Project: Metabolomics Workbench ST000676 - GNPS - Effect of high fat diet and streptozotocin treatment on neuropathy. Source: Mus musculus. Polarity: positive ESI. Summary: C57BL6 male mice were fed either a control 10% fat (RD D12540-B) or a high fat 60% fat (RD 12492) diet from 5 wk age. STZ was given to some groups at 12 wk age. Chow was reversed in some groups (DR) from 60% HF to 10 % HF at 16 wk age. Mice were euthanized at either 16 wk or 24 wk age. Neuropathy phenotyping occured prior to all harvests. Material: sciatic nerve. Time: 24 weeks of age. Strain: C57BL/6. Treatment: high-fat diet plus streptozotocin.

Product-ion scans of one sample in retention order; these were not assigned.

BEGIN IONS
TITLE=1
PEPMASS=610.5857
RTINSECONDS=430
610.5822 100
592.5643 49
575.4930 42
264.2684 21
59.0633 15
574.5574 13
593.5015 13
338.2739 12
312.2616 11
339.2805 10
313.2647 8
311.2559 7
337.2705 5
562.5532 5
252.2658 4
534.5261 3
282.2780 3
574.4839 1
END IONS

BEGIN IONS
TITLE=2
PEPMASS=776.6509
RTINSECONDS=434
385.2735 100
392.2926 84
635.5397 55
184.0736 20
508.2835 15
758.5459 10
307.2998 8
294.3167 7
185.0766 7
774.0888 5
466.3286 4
186.0772 2
354.2784 2
END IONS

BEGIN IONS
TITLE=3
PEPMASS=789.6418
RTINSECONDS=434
754.6188 100
772.6285 80
592.5656 32
574.5546 22
184.0732 10
702.5411 9
264.2694 8
610.5770 5
604.5349 4
562.5519 3
185.0772 3
576.5710 3
339.2913 2
END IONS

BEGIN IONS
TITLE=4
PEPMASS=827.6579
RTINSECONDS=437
827.6639 100
665.6281 38
647.6163 19
767.5104 17
809.6658 14
184.0734 8
664.6224 6
646.6063 4
629.6082 4
728.5538 3
265.2719 2
264.2680 2
645.6269 1
628.5845 1
744.5853 1
END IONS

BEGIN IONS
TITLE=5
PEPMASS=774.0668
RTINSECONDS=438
184.0722 100
755.6207 60
593.5687 19
575.5585 17
756.6250 8
264.2679 6
265.2707 4
772.1268 4
592.5634 4
185.0759 3
563.5563 3
594.5706 3
574.5580 3
611.5820 2
END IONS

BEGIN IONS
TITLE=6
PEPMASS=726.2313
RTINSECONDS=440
339.2890 100
585.5148 62
388.2645 38
390.2778 37
388.2849 15
337.2799 14
462.2977 11
149.1305 5
462.3250 4
109.1059 4
335.2637 4
585.5447 4
END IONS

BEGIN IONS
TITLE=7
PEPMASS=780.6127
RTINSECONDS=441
780.6192 100
639.5659 23
600.5681 18
262.2512 8
618.5753 8
602.5848 3
390.3071 3
588.5712 3
389.3015 2
388.2905 2
250.2517 1
391.2781 1
392.2859 1
638.5636 1
391.3057 1
387.2867 1
264.2688 1
356.3510 1
END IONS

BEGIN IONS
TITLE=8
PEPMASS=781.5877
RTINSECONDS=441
640.5641 100
601.5706 78
619.5833 23
262.2519 20
600.5677 15
603.5864 12
589.5725 10
722.5432 10
263.2547 9
639.5623 8
618.5877 7
598.5452 5
390.3048 5
638.5414 4
602.5903 4
392.2845 3
388.2903 3
389.2995 3
END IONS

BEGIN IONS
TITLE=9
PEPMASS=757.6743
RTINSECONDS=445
739.6266 100
577.5742 44
264.2687 18
559.5630 13
265.2719 12
576.5712 9
595.5838 7
561.5794 3
558.5554 2
END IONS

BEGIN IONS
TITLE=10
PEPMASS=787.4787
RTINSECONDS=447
184.0731 100
769.6353 65
607.5798 21
589.5728 17
185.0762 9
264.2693 4
588.5740 4
606.5693 4
768.6377 3
577.5746 3
265.2722 3
186.0786 3
785.1450 2
END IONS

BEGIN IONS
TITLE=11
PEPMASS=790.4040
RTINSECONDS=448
184.0728 100
185.0760 40
186.0776 16
605.5486 11
788.0928 11
124.9999 5
264.2676 2
END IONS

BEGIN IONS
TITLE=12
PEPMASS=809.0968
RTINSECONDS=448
790.6526 100
628.6007 52
264.2679 29
791.6567 27
610.5895 16
629.6035 9
646.6122 7
262.2514 5
282.2777 4
612.6040 3
611.5943 3
252.2680 2
598.5909 2
END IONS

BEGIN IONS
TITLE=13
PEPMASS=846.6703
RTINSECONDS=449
661.6104 100
788.6138 60
184.0728 6
END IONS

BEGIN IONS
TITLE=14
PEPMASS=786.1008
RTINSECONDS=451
184.0729 100
768.6332 52
767.6467 16
606.5815 15
588.5704 11
264.2672 5
605.6014 5
124.9990 3
185.0757 2
576.5666 2
END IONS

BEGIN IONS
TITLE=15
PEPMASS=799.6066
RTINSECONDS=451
781.6370 100
184.0725 79
764.6395 44
619.5808 38
782.6483 37
788.6146 30
601.5738 24
602.5856 15
658.5760 14
262.2530 10
444.2851 6
618.5837 6
263.2549 4
584.5740 4
637.5889 4
620.5950 4
600.5676 3
751.5220 3
END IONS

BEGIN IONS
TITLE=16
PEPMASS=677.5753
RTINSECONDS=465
380.2861 100
379.2844 88
600.5059 83
660.5226 65
59.0631 31
263.2329 10
572.4763 7
405.3184 6
264.2389 6
382.3176 5
378.2861 5
642.5151 5
246.2301 4
END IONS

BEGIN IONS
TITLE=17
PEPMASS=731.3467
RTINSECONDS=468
339.2887 100
392.2918 82
340.2926 81
590.5575 71
393.2959 70
589.5549 13
463.3013 13
713.5645 12
462.2981 11
308.3016 10
307.2995 8
294.3157 6
295.3186 5
729.2412 4
265.2529 4
467.3309 3
466.3295 3
572.5471 3
END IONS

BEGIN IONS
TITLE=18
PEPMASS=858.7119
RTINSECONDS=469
673.6144 100
184.0752 23
800.6656 19
782.6384 9
59.0620 8
730.5772 8
782.6729 7
855.9590 6
757.5861 5
661.6317 5
638.5866 5
696.6541 4
696.6840 4
679.6390 4
678.6154 4
659.5948 4
339.2858 3
660.6265 2
END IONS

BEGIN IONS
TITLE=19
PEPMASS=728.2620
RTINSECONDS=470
339.2871 100
390.2762 53
587.5399 34
462.2995 8
464.3103 4
337.2748 4
710.5547 4
710.5294 4
292.3012 3
305.2886 3
726.2350 2
END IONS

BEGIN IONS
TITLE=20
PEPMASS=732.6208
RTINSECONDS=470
340.2933 100
339.2899 69
591.5628 66
341.2963 64
393.2959 61
394.2987 38
392.2927 37
590.5580 10
714.5687 9
463.3015 8
464.3038 7
308.3013 6
589.5532 6
730.2425 4
295.3176 4
309.3040 4
307.3002 3
462.2986 3
END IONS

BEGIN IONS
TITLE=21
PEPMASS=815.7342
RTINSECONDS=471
184.0729 100
185.0758 52
186.0773 24
797.6784 19
813.0858 10
125.0000 5
653.6245 4
635.6161 3
END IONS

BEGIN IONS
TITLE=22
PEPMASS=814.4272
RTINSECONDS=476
184.0728 100
796.6736 31
185.0753 30
812.0839 9
124.9997 5
634.6130 5
795.6755 5
616.5988 3
END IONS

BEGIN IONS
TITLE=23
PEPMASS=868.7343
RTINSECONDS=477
868.7293 100
792.6685 32
630.6151 13
810.6797 9
612.6044 3
59.0633 3
264.2672 3
648.6271 2
865.9535 1
184.0727 1
END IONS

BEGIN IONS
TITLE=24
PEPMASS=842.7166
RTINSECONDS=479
184.0731 100
824.6827 97
766.6545 35
644.6231 19
662.6317 19
185.0762 14
784.6698 13
604.6038 12
680.6439 8
264.2694 6
186.0780 6
661.6335 6
643.6246 6
839.9940 5
END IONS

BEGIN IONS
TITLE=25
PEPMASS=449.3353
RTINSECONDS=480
59.0637 100
449.3347 71
419.3289 11
366.2129 10
END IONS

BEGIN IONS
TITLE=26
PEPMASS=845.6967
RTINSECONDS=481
828.6876 100
666.6377 99
787.6695 41
648.6293 36
660.6005 33
184.0729 14
810.6692 5
185.0788 3
625.6226 2
END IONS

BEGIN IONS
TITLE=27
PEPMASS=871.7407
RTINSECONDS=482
813.6825 100
871.7388 75
184.0723 14
686.6122 9
692.6517 6
854.7053 6
651.6431 3
795.6749 2
END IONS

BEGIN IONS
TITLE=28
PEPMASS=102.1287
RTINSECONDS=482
60.0468 100
102.1283 57
60.0834 14
58.0673 3
84.0811 3
END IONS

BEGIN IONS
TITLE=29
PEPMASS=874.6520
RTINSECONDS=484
689.6435 100
816.6492 84
874.6589 62
184.0734 7
END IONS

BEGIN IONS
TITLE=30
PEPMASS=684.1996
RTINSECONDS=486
684.2013 100
429.0882 27
341.0169 13
355.0665 8
221.0839 4
281.0513 3
207.0307 2
147.0668 1
400.9880 1
682.0581 1
295.1024 1
667.1821 1
666.6395 1
651.1369 1
266.9974 1
267.0081 1
END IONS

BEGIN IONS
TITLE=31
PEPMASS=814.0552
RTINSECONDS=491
184.0730 100
651.6464 38
633.6354 26
795.6753 10
650.6389 7
632.6295 5
124.9997 3
811.0883 3
END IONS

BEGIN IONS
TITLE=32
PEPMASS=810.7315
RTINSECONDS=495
630.6158 100
648.6276 51
264.2676 36
632.6336 27
618.6165 23
252.2679 9
792.6690 8
384.3824 8
808.0929 6
282.2782 5
366.3717 3
247.2409 2
END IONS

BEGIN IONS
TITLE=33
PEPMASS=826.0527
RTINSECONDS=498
807.6915 100
645.6339 46
262.2515 12
627.6285 12
263.2552 7
663.6426 6
664.6558 6
766.5966 5
644.6467 3
644.6232 3
642.6184 2
184.0730 2
626.6274 2
276.2679 2
END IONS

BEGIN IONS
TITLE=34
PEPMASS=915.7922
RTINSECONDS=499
795.6943 100
794.6865 71
812.7029 38
857.6816 35
813.6890 31
632.6325 24
810.6689 17
828.6949 17
813.7208 17
732.5980 16
856.5745 15
633.6302 15
264.2667 10
648.6268 9
857.7130 9
843.6732 7
812.6622 7
184.0743 6
END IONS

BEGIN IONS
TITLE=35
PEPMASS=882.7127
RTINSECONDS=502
794.6875 100
812.6980 71
632.6257 32
685.6076 31
822.5594 26
703.6237 20
71.0613 13
184.0750 11
337.2758 11
842.6599 10
847.6708 10
423.3779 8
264.2639 8
864.7372 5
864.7131 5
865.6948 5
614.6181 4
823.5457 4
END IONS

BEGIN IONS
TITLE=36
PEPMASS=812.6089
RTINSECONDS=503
794.6832 100
632.6307 58
614.6207 27
650.6417 17
264.2674 15
616.6371 9
602.6218 8
282.2785 6
796.5311 5
252.2679 4
796.9576 4
368.3888 3
796.3131 3
792.1516 3
795.8668 2
END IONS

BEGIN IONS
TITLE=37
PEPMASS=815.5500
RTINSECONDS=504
797.6935 100
184.0726 88
635.6446 21
813.1003 12
634.6404 12
633.6377 9
265.2711 8
264.2677 7
617.6335 6
796.6905 6
124.9999 6
653.6560 4
266.2760 4
795.6851 4
184.9611 4
616.6287 4
615.6227 3
632.6337 3
END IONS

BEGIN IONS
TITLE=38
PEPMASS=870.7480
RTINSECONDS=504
870.7436 100
794.6856 38
632.6335 17
812.6972 13
59.0634 4
614.6220 4
264.2675 4
184.0729 3
650.6410 3
867.9643 1
185.0759 1
END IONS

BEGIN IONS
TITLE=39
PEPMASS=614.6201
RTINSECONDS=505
579.5341 100
614.6153 93
264.2674 48
341.3040 39
313.2732 36
597.5427 6
327.2862 4
END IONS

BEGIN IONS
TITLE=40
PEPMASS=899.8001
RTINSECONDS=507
841.7089 100
794.6786 15
839.6824 14
812.6856 13
714.6438 12
184.0731 12
632.6256 5
632.6458 3
794.7122 3
780.6288 3
816.6983 3
720.6723 2
264.2696 2
840.5756 2
END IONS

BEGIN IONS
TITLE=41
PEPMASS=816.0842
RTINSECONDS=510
184.0729 100
653.6635 24
797.6914 18
635.6526 16
125.0000 8
813.0975 7
652.6588 4
86.0977 3
634.6488 3
185.0745 2
END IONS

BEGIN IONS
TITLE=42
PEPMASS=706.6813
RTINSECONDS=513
601.5170 100
407.3144 99
409.3307 99
573.4824 33
435.3450 28
689.5634 20
263.2364 6
245.2252 3
265.2529 3
184.0714 3
671.5484 2
381.2970 2
421.3284 2
END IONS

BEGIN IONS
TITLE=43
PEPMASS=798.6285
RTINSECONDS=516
798.6403 100
780.6677 23
409.3638 11
618.6177 11
264.2673 7
657.6194 4
421.3670 4
390.2800 4
392.2833 3
184.0740 3
739.5568 3
739.4688 2
657.5945 2
636.6019 2
391.2917 2
395.3673 2
636.6536 1
407.3561 1
END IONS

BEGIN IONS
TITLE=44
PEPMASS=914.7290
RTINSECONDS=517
856.6717 100
914.7407 36
184.0722 6
827.7220 4
870.6910 2
END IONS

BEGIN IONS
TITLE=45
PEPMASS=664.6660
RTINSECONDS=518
646.6443 100
664.6577 39
264.2678 21
628.6423 8
608.3945 4
282.2791 3
252.2675 3
552.3385 3
549.4749 2
616.6248 2
END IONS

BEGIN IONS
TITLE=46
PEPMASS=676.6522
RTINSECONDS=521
676.6586 100
658.6477 23
264.2675 13
292.2991 7
646.6478 6
252.2677 2
282.2783 2
280.2974 1
310.3150 1
412.4146 1
578.5248 1
END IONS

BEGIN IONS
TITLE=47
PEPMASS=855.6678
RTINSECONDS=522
855.6750 100
844.6780 75
714.6464 19
184.0727 11
807.5862 8
683.5912 5
845.6804 4
END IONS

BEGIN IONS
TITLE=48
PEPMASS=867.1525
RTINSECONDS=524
807.5845 100
683.5920 79
808.5908 27
661.6139 24
867.1627 22
684.5982 13
146.9818 9
662.6138 4
END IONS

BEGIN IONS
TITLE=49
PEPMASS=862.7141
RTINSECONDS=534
862.7231 100
827.7076 44
573.4870 29
845.7188 8
547.4692 8
575.5012 7
545.4540 6
601.5137 5
571.4675 5
809.6929 3
549.4861 3
591.4908 2
599.5084 2
184.0713 1
589.4851 1
565.4846 1
677.6310 1
858.7057 1
END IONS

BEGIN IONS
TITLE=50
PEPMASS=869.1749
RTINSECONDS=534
184.0730 100
844.6776 77
866.6533 71
869.1761 71
867.6645 64
809.6003 47
845.6871 30
685.6138 25
684.5968 21
807.5717 20
866.6944 19
686.5984 16
685.5866 15
663.6160 14
867.6313 13
845.6570 12
706.6661 11
683.6028 10
END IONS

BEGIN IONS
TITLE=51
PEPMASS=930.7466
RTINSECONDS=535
872.7005 100
871.6934 11
184.0725 5
870.6131 3
END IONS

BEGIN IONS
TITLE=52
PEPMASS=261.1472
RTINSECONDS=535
98.9743 100
140.0022 37
159.0311 31
99.9786 12
201.0393 12
201.1183 6
159.9949 5
END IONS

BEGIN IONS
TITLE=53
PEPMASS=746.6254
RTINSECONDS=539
575.4995 100
605.5496 64
184.0723 39
627.5294 12
339.2914 8
310.3112 6
423.3453 6
573.4979 5
631.5682 5
447.3455 4
545.4493 4
473.3668 4
729.6130 3
601.5089 3
397.3340 2
729.5805 2
END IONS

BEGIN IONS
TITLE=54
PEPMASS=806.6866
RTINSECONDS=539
575.4991 100
184.0731 52
549.4770 43
577.5148 39
313.2694 22
603.5245 20
789.6285 17
574.4935 13
549.5128 10
575.5269 9
771.6220 9
515.4234 8
748.6326 8
665.5695 8
533.4211 7
602.5218 6
601.5203 6
417.3255 6
END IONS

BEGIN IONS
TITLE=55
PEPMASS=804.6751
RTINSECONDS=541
804.6703 100
573.4868 22
601.5154 20
689.6435 15
184.0718 6
547.4661 5
746.6130 4
575.4951 4
663.6201 3
88.1133 2
545.4538 2
414.2772 2
413.2660 1
505.3857 1
642.6197 1
185.0762 1
415.3086 1
787.6113 1
END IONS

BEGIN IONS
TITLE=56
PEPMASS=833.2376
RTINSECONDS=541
691.6495 100
833.2386 23
692.6542 17
690.6423 14
184.0727 9
689.6390 6
601.5226 5
355.0693 3
575.4932 2
END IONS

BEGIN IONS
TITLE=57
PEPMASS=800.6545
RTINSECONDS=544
800.6452 100
782.6479 46
620.6003 14
602.5797 12
573.4853 9
659.5946 8
783.6074 8
264.2672 5
685.6180 4
184.0719 3
638.6061 3
411.3749 2
527.3657 2
659.6283 2
604.5934 2
409.3640 2
638.6306 2
601.4988 2
END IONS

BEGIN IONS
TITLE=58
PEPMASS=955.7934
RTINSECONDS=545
872.6998 100
955.7904 74
897.7094 17
184.0733 6
895.6886 4
897.7646 2
895.7219 2
END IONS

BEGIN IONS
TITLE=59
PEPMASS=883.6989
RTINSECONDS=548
872.7111 100
883.7000 32
835.6186 10
184.0734 8
711.6288 5
873.7150 4
END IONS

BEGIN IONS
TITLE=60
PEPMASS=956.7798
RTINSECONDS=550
898.7225 100
956.7789 71
873.7122 29
184.0727 7
872.7242 4
END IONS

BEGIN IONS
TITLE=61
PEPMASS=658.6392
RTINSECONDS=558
640.6271 100
360.3528 16
658.6435 15
END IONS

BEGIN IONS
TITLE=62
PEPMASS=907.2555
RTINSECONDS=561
907.2608 100
871.7668 17
430.0910 8
429.0913 8
355.0701 7
575.5118 4
894.7134 4
356.0676 4
607.5259 3
894.6725 2
603.5219 2
835.6227 2
341.0169 2
504.1035 2
872.7558 2
895.7144 2
504.3434 2
615.5042 2
END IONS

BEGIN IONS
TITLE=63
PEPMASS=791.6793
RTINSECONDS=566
791.6849 100
606.5525 32
493.4164 4
492.4027 4
494.4257 4
576.4979 4
575.4955 3
605.5468 3
602.5104 3
184.0704 3
774.6471 2
491.3936 2
603.5316 2
774.6045 2
604.5149 2
574.4968 2
519.4317 2
520.4458 2
END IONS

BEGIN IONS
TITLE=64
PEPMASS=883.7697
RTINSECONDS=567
883.7717 100
872.7092 12
601.5153 7
865.7593 4
184.0743 1
603.5365 1
545.4974 1
527.4860 1
339.2877 1
835.6196 1
624.5000 1
END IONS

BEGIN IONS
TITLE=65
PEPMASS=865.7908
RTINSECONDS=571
592.5029 100
591.4980 50
848.7211 44
598.4891 33
566.4855 31
578.5227 29
600.5065 24
552.5039 23
565.4786 18
568.4434 17
520.4468 16
551.5023 15
597.4868 14
577.5187 14
519.4398 13
599.5074 10
570.4567 9
567.4387 8
END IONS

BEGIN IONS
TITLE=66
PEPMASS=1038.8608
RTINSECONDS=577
1038.8738 100
427.3053 26
612.5928 26
1020.8743 18
594.5811 8
638.6091 6
577.5203 4
1003.8802 4
640.6220 3
620.5894 3
1021.8815 3
429.3191 3
401.2878 2
595.5294 2
391.2856 2
409.2923 2
265.2511 2
313.2761 2
END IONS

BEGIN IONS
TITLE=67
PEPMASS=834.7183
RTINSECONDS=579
577.5182 100
575.5023 72
603.5317 62
88.1125 8
817.6942 8
561.4500 6
549.4824 5
184.0711 3
523.4768 3
535.4354 3
605.5447 2
END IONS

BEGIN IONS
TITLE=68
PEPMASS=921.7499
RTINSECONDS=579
921.7406 100
604.5371 28
603.5352 15
886.7939 14
904.8028 7
606.5519 2
602.5231 2
605.5497 1
576.5036 1
601.5178 1
622.5461 1
621.5396 1
620.5319 1
776.6683 1
630.5577 1
639.4941 1
575.4989 1
END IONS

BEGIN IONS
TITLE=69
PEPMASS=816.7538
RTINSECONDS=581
519.4386 100
599.5009 82
545.4544 76
799.6792 72
573.4860 69
601.5169 46
517.4241 43
521.4551 38
571.4715 32
575.5018 29
547.4725 26
781.6702 13
263.2368 10
543.4421 9
814.1005 7
261.2211 7
337.2739 6
184.0731 5
END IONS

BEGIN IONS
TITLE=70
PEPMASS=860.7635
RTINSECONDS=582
603.5350 100
601.5185 80
575.5010 62
549.4866 43
184.0724 32
675.6276 24
843.7078 22
88.1128 17
577.5218 14
561.4507 7
573.4841 5
587.4648 5
185.0755 4
825.7024 3
547.4762 3
313.2733 3
END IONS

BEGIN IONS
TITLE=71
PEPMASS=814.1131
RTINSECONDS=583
184.0725 100
795.6878 15
125.0013 5
547.4847 4
394.4133 4
615.6287 4
796.6732 3
265.2847 3
577.5173 3
541.4286 3
185.0735 2
795.7333 2
264.2673 2
END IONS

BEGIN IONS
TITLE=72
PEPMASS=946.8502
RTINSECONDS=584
911.8084 100
601.5187 83
629.5468 66
603.5346 32
801.6874 30
491.3723 25
493.3934 23
783.6512 22
631.5685 21
929.8159 20
888.7274 19
501.3968 17
503.4080 17
761.6539 16
599.5056 16
647.5513 13
790.6532 13
845.6829 12
END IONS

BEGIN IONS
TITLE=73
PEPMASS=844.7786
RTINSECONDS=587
827.7015 100
547.4639 84
573.4792 77
546.4576 61
549.4771 61
548.4732 60
599.4940 56
572.4739 53
598.4900 37
601.5086 34
575.4933 32
545.4528 30
184.0726 30
574.4892 25
600.5054 24
571.4682 20
809.6898 17
603.5219 14
END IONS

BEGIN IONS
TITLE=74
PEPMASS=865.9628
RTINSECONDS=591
605.5416 100
606.5416 91
604.5303 42
578.5133 37
577.4995 36
848.7535 35
88.1124 32
592.5005 27
848.7017 24
576.5148 18
599.5184 16
552.4911 12
603.5355 12
566.4815 12
565.4825 12
578.5414 11
573.4816 11
623.4977 10
END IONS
